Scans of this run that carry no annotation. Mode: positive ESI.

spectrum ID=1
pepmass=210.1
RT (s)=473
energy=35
#Product m/z	norm. int. (%)
175.0	7
192.9	100
//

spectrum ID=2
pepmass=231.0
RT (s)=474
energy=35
#Product m/z	norm. int. (%)
99.2	68
157.1	37
172.3	60
184.2	23
186.0	46
195.3	100
212.2	96
213.0	82
214.4	63
//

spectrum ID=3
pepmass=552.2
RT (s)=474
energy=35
#Product m/z	norm. int. (%)
180.2	6
210.2	39
211.2	10
228.4	4
243.1	5
324.2	100
325.3	30
360.2	5
381.0	7
381.9	5
390.0	25
412.5	11
413.7	23
420.3	8
422.5	4
423.3	7
438.5	12
439.2	10
471.0	9
472.2	6
494.6	16
500.1	18
506.3	8
520.2	4
534.5	8
540.3	5
542.3	4
543.2	21
//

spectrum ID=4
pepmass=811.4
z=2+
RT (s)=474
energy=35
#Product m/z	norm. int. (%)
308.2	3
456.2	2
666.2	15
667.1	3
680.2	52
680.9	15
722.3	5
723.0	15
727.8	7
728.6	2
736.7	100
737.4	26
780.1	2
788.0	5
788.7	18
793.2	8
794.0	7
994.3	3
995.4	3
1065.5	5
1066.5	6
1067.5	2
1164.5	10
1165.5	20
1166.5	6
1221.5	5
1222.5	8
1223.6	3
//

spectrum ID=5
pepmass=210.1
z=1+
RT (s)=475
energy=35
#Product m/z	norm. int. (%)
175.1	6
192.9	100
//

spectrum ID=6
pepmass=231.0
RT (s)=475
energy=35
#Product m/z	norm. int. (%)
125.1	9
141.1	28
145.5	16
147.3	10
152.4	13
156.3	15
161.4	10
171.1	23
172.3	13
182.0	10
183.3	4
185.3	24
189.2	11
202.9	32
211.2	15
213.1	100
214.0	15
216.3	28
//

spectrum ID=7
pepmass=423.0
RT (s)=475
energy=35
#Product m/z	norm. int. (%)
230.9	4
298.9	2
316.9	8
318.9	3
327.0	14
342.9	3
361.0	9
386.9	2
405.0	100
//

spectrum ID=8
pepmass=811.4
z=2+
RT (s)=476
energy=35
#Product m/z	norm. int. (%)
308.2	2
666.2	10
666.9	6
671.6	2
680.2	46
681.0	12
722.4	3
723.0	12
727.9	6
728.9	2
736.4	20
737.1	100
788.5	21
793.3	5
794.0	7
994.4	3
995.4	4
1065.5	2
1066.5	8
1067.5	3
1164.5	8
1165.5	18
1166.5	5
1221.7	5
1222.6	7
1223.6	3
//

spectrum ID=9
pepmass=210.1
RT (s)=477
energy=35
#Product m/z	norm. int. (%)
175.0	7
192.9	100
//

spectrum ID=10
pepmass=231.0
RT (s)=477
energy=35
#Product m/z	norm. int. (%)
70.3	29
160.8	34
169.1	16
184.2	20
185.1	100
189.2	9
198.6	62
203.2	12
212.5	58
213.2	51
222.3	87
//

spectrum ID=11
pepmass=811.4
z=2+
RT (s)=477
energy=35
#Product m/z	norm. int. (%)
308.1	3
666.2	14
667.0	5
680.2	39
680.9	13
722.8	16
728.2	6
736.9	100
738.0	7
788.3	16
789.2	5
793.6	6
801.9	4
802.5	2
995.4	3
1065.5	4
1066.5	7
1067.6	2
1164.8	10
1165.6	12
1166.6	5
1222.7	9
//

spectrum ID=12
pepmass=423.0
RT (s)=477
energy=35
#Product m/z	norm. int. (%)
231.0	4
317.0	7
327.0	15
327.7	2
361.0	9
387.1	3
404.9	100
//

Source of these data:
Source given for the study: Spinacia oleracea
Acquired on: LTQ-FT (Thermo Fisher Scientific)
Sample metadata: organism: Spinacia oleracea; cultivar: Nihon; tissue: leaf
Project: Comparison of leaf metabolites among spinach varieties
